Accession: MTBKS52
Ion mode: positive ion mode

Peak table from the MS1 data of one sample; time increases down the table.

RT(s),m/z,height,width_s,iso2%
670,581.287,1.7e1,11,-
670,982.543,1.5e1,5,-
670,569.239,1.4e1,8,-
670,141.958,3.4e1,2,-
670,532.342,2.8e1,9,-
670,331.136,1.6e1,5,-
670,112.519,1.5e1,13,-
671,111.984,1.3e1,6,-
671,571.224,1.5e1,4,-
671,568.217,1.3e1,7,-
672,115.968,1.8e1,8,-
673,538.309,2.1e1,4,-
673,360.243,1.1e1,4,-
674,261.228,2.7e1,4,-
675,469.230,5.6e1,5,-
675,580.281,3.4e1,8,-
675,336.271,3.1e1,4,-
675,507.259,3.0e1,4,-
675,701.366,2.2e1,10,-
676,701.355,2.3e1,8,-
676,100.010,1.2e1,6,-
676,533.348,1.3e1,4,-
677,139.990,3.3e1,5,-
677,635.197,2.9e1,3,-
677,184.989,2.3e1,3,-
677,263.237,1.2e1,5,-
678,354.275,3.1e1,6,-
678,355.285,2.9e1,10,-
678,154.992,2.7e1,5,-
678,542.327,2.2e1,4,-
678,130.967,2.3e1,9,-
678,112.515,1.5e1,6,-
679,560.179,1.7e1,8,-
679,453.241,1.5e1,6,-
679,637.196,1.6e1,4,-
679,563.168,1.6e1,4,-
680,982.527,2.8e1,5,-
680,581.277,1.8e1,4,-
680,633.208,3.4e1,4,-
680,489.260,2.7e1,7,-
681,619.239,2.0e1,5,-
681,560.162,1.3e1,4,-
681,982.545,3.3e1,6,-
681,141.957,3.1e1,7,-
681,259.203,2.1e1,5,-
681,470.224,1.7e1,6,-
682,527.232,4.1e1,5,-
682,113.963,3.9e1,8,-
682,413.217,1.5e1,7,-
682,354.272,5.4e1,2,-
682,336.264,4.2e1,4,-
682,488.251,3.4e1,7,-
682,1009.495,1.7e1,7,-
683,561.380,4.2e1,4,-
683,113.015,1.5e1,7,-
683,538.296,5.6e1,5,-
683,992.607,3.1e1,5,-
683,568.221,3.0e1,5,-
683,115.968,2.7e1,10,-
683,547.370,2.5e1,3,-
684,469.231,5.2e1,6,-
684,110.017,2.9e1,10,-
684,601.257,2.0e1,7,-
685,597.306,2.7e1,4,-
685,515.318,2.1e1,6,-
685,130.011,1.2e1,10,-
685,500.277,1.7e1,4,-
685,494.319,1.5e1,3,-
685,287.117,1.2e1,4,-
686,632.172,2.4e1,6,-
686,500.267,1.5e1,10,-
687,497.313,6.4e1,9,-
687,143.956,1.5e1,8,-
688,635.190,4.5e1,4,-
688,542.312,2.6e1,3,-
688,112.517,1.7e1,10,-
688,562.270,1.7e1,6,-
689,561.256,4.7e1,6,-
689,186.960,2.6e1,3,-
689,288.628,2.0e1,8,-
689,553.266,1.9e1,4,-
690,261.221,6.4e1,11,-
690,139.991,3.6e1,6,-
690,158.004,2.1e1,5,-
690,571.231,2.1e1,6,-
690,452.242,5.0e1,7,-
690,619.267,2.5e1,8,-
690,243.216,1.4e1,4,-
690,1052.577,1.2e1,3,-
691,240.102,1.9e1,4,-
691,412.212,3.8e1,4,-
691,158.001,1.8e1,9,-
691,598.305,1.4e1,5,-
692,635.195,5.6e1,5,-
692,498.316,2.6e1,6,-
692,355.279,2.3e1,3,-
692,117.958,1.2e1,16,-
693,633.192,4.8e1,5,-
693,100.507,3.2e1,8,-
693,309.214,2.0e1,6,-
693,524.279,1.7e1,5,-
693,515.326,2.1e1,8,-
693,334.241,1.5e1,7,-
694,140.996,1.5e1,16,-
694,575.237,1.4e1,4,-
695,480.287,3.2e1,4,-
695,546.354,6.2e1,6,-
695,286.125,1.8e1,5,-
696,538.302,5.6e1,6,-
696,263.236,1.3e1,5,-
696,280.232,1.7e1,7,-
697,184.986,2.6e1,2,-
697,482.328,2.4e1,8,-
697,338.279,2.8e1,4,-
697,527.244,1.8e1,7,-
697,334.236,1.7e1,5,-
697,701.379,1.2e1,7,-
698,141.963,4.9e1,10,-
698,580.296,2.5e1,6,-
698,454.286,1.5e1,4,-
698,113.019,2.0e1,5,-
699,460.283,2.3e1,12,-
699,112.521,2.0e1,9,-
699,619.274,1.6e1,5,-
699,524.284,1.4e1,4,-
699,559.161,1.2e1,5,-
700,507.282,5.4e1,4,-
700,496.335,3.5e1,5,-
700,547.366,1.5e1,4,-
701,113.966,5.1e1,20,-
701,489.256,4.9e1,6,-
701,469.130,1.6e1,4,-
701,141.966,4.2e1,7,-
702,112.515,1.3e1,5,-
702,469.231,5.2e1,7,-
702,309.218,1.4e1,8,-
703,334.248,1.7e1,4,-
703,433.239,3.8e1,7,-
704,488.253,3.3e1,5,-
704,354.272,5.8e1,8,-
704,338.277,2.1e1,7,-
705,507.261,4.6e1,2,-
705,546.358,4.2e1,5,-
705,158.001,2.7e1,3,-
705,182.972,2.6e1,5,-
705,142.990,1.2e1,4,-
705,158.962,5.0e1,8,-
705,452.243,2.3e1,3,-
705,415.224,2.0e1,6,-
705,112.519,1.8e1,3,-
705,1102.819,1.3e1,4,-
706,434.247,2.0e1,3,-
706,545.379,1.2e1,5,-
706,101.075,1.5e1,5,-
707,454.289,2.0e1,4,-
707,111.979,1.2e1,5,-
707,619.258,1.9e1,7,-
707,573.246,1.2e1,5,-
708,569.233,2.5e1,8,-
708,128.951,2.5e1,28,-
708,598.304,1.3e1,5,-
708,415.229,2.5e1,4,-
709,512.403,1.2e1,6,-
710,496.342,3.9e1,14,-
710,485.390,1.5e1,4,-
710,580.283,2.4e1,6,-
710,112.516,1.9e1,7,-
711,468.389,3.3e1,5,-
711,128.953,2.8e1,7,-
711,158.005,2.1e1,5,-
712,529.419,1.2e1,6,-
712,440.360,5.6e1,6,-
712,186.961,2.7e1,5,-
712,349.299,1.3e1,4,-
713,440.353,6.3e1,10,-
713,489.265,3.2e1,3,-
713,352.314,1.3e1,6,-
713,111.977,1.1e1,6,-
713,438.366,1.1e1,4,-
713,158.963,5.0e1,21,-
713,396.334,3.9e1,8,-
713,313.245,3.4e1,4,-
713,619.285,1.6e1,3,-
714,597.306,5.6e1,14,-
714,111.520,3.2e1,19,-
714,572.426,1.5e1,4,-
714,184.987,3.7e1,8,-
714,402.298,1.7e1,4,-
715,410.349,5.2e1,11,-
715,455.292,4.6e1,2,-
715,141.957,3.2e1,4,-
715,651.215,1.7e1,6,-
715,411.358,1.5e1,4,-
716,424.356,5.9e1,8,-
716,379.310,4.5e1,3,-
716,545.376,2.0e1,6,-
716,579.289,5.4e1,7,-
717,261.225,2.8e1,6,-
717,371.276,2.1e1,3,-
717,112.520,1.8e1,4,-
718,357.267,6.1e1,7,-
718,393.321,1.7e1,3,-
718,485.382,1.9e1,9,-
718,327.242,1.3e1,3,-
719,423.332,4.1e1,3,-
719,313.246,3.6e1,2,-
719,349.301,2.4e1,4,-
719,128.953,2.2e1,19,-
719,542.422,1.3e1,10,-
720,130.968,1.6e1,15,-
720,366.322,4.6e1,5,-
720,467.367,1.6e1,5,-
720,904.503,1.1e1,4,-
721,424.362,6.4e1,13,-
721,158.001,1.9e1,5,-
721,100.011,1.2e1,11,-
721,468.383,3.9e1,7,-
722,112.518,2.5e1,5,-
722,145.951,1.5e1,4,-
722,491.161,1.1e1,5,-
723,545.386,1.8e1,4,-
723,397.342,1.3e1,6,-
723,141.964,5.1e1,9,-
724,415.303,2.8e1,8,-
724,512.408,2.0e1,10,-
724,487.157,1.6e1,4,-
724,112.962,1.2e1,5,-
724,480.318,2.6e1,3,-
724,533.365,2.0e1,7,-
724,485.392,2.0e1,4,-
725,110.018,3.5e1,23,-
725,313.237,3.0e1,4,-
725,140.999,1.9e1,7,-
725,142.982,1.3e1,7,-
725,459.325,2.4e1,7,-
725,441.361,2.0e1,11,-
726,394.346,3.5e1,5,-
726,184.987,3.2e1,11,-
726,140.994,2.6e1,19,-
726,469.389,1.6e1,8,-
726,139.990,5.4e1,19,-
726,528.407,5.1e1,13,-
726,113.017,2.3e1,10,-
727,456.324,1.4e1,2,-
727,113.965,4.0e1,39,-
728,366.320,5.5e1,5,-
728,679.410,2.6e1,11,-
728,507.288,2.1e1,7,-
729,468.391,4.2e1,6,-
729,572.440,2.7e1,12,-
729,371.272,3.1e1,4,-
729,467.362,2.0e1,4,-
729,455.212,1.7e1,8,-
729,491.143,1.3e1,7,-
730,482.410,1.5e1,4,-
730,411.344,1.7e1,3,-
730,503.335,1.1e1,5,-
731,572.430,3.1e1,4,-
731,468.382,5.4e1,8,-
731,672.411,1.2e1,6,-
732,291.256,3.9e1,8,-
732,371.287,3.6e1,4,-
732,184.990,3.5e1,3,-
732,489.337,3.4e1,6,-
732,524.354,2.0e1,10,-
732,529.434,1.7e1,5,-
732,130.970,1.7e1,6,-
733,445.313,6.3e1,26,-
733,415.298,4.5e1,6,-
733,269.202,1.2e1,3,-
733,503.360,1.3e1,5,-
734,111.521,3.7e1,19,-
734,402.294,3.3e1,5,-
734,507.421,1.3e1,9,-
734,352.305,2.0e1,6,-
734,137.959,1.2e1,4,-
735,394.344,4.4e1,6,-
736,100.014,1.2e1,9,-
736,143.962,3.1e1,15,-
736,415.224,2.6e1,5,-
736,489.156,1.4e1,4,-
736,532.363,1.1e1,6,-
737,433.239,4.9e1,7,-
737,112.518,2.4e1,20,-
737,140.999,2.3e1,4,-
738,111.519,3.8e1,8,-
738,141.961,4.1e1,8,-
738,113.014,2.0e1,9,-
738,456.298,1.3e1,4,-
738,138.972,1.1e1,4,-
739,101.071,1.3e1,4,-
739,165.991,1.3e1,4,-
739,598.268,1.3e1,2,-
740,394.348,3.4e1,2,-
741,481.302,1.9e1,7,-
741,145.959,1.7e1,7,-
741,428.334,1.2e1,3,-
741,141.963,5.0e1,4,-
741,243.893,1.3e1,6,-
742,110.019,3.1e1,54,-
742,117.958,1.1e1,4,-
742,139.986,5.3e1,10,-
742,186.966,2.9e1,4,-
743,532.385,1.4e1,5,-
744,115.965,2.8e1,17,-
744,394.349,2.6e1,4,-
745,580.292,1.8e1,9,-
745,454.380,1.4e1,3,-
745,433.233,3.6e1,15,-
745,165.989,1.9e1,4,-
746,371.280,2.1e1,4,-
746,145.955,1.8e1,4,-
746,143.965,3.0e1,5,-
746,158.004,2.0e1,13,-
747,184.988,3.7e1,7,-
748,480.315,3.5e1,5,-
749,243.885,1.5e1,8,-
750,141.957,3.4e1,7,-
750,468.386,2.5e1,4,-
751,182.971,2.4e1,5,-
752,142.990,1.7e1,5,-
752,495.379,1.2e1,5,-
752,433.243,2.7e1,6,-
753,335.264,5.8e1,4,-
753,561.403,1.7e1,5,-
754,143.962,3.7e1,7,-
754,512.411,3.2e1,6,-
754,186.967,2.5e1,4,-
755,184.988,4.5e1,13,-
755,130.967,1.3e1,12,-
755,512.419,3.3e1,7,-
755,473.349,2.7e1,4,-
756,182.959,2.0e1,6,-
756,101.071,1.7e1,5,-
757,468.388,3.2e1,7,-
758,139.989,5.9e1,25,-
758,158.963,4.7e1,18,-
758,112.520,2.5e1,8,-
758,452.386,1.5e1,6,-
758,115.967,3.4e1,17,-
758,451.363,1.8e1,7,-
758,546.315,1.7e1,7,-
759,480.310,4.4e1,9,-
759,128.956,1.8e1,4,-
759,380.335,1.3e1,5,-
760,145.955,1.7e1,7,-
760,101.011,1.4e1,3,-
760,429.311,3.4e1,6,-
760,117.960,1.5e1,13,-
760,531.259,1.3e1,4,-
761,469.388,1.1e1,3,-
761,556.449,2.0e1,5,-
762,143.960,4.3e1,7,-
762,243.888,2.0e1,3,-
762,158.001,1.9e1,9,-
762,178.992,1.2e1,5,-
762,509.288,3.7e1,4,-
763,100.011,1.8e1,13,-
764,468.383,3.5e1,7,-
764,149.022,2.2e1,11,-
765,139.987,5.7e1,4,-
765,125.964,1.3e1,4,-
766,186.984,2.7e1,7,-
766,408.364,2.4e1,5,-
766,385.289,2.3e1,4,-
767,338.278,2.3e1,6,-
767,524.302,1.4e1,4,-
767,137.965,1.2e1,2,-
767,451.357,2.2e1,3,-
768,452.384,2.9e1,5,-
768,408.357,2.4e1,5,-
768,509.280,3.4e1,5,-
769,363.310,2.8e1,3,-
769,140.995,2.4e1,4,-
769,113.014,2.9e1,7,-
769,474.339,2.0e1,8,-
769,128.955,1.5e1,7,-
770,438.385,1.6e1,11,-
771,158.964,3.8e1,3,-
771,452.395,2.9e1,5,-
771,429.318,6.3e1,19,-
771,394.356,2.3e1,7,-
772,451.364,1.5e1,5,-
772,137.965,1.2e1,5,-
773,407.340,2.3e1,8,-
773,100.011,1.7e1,4,-
773,101.072,1.5e1,4,-
773,141.960,4.3e1,13,-
773,623.358,1.2e1,3,-
774,243.885,2.4e1,4,-
774,184.988,4.9e1,10,-
774,143.959,4.2e1,4,-
774,141.982,3.7e1,8,-
774,115.965,2.9e1,4,-
774,364.347,1.3e1,4,-
775,473.347,2.9e1,2,-
775,338.274,2.7e1,5,-
775,144.980,1.5e1,6,-
776,143.963,3.9e1,17,-
776,509.278,3.0e1,7,-
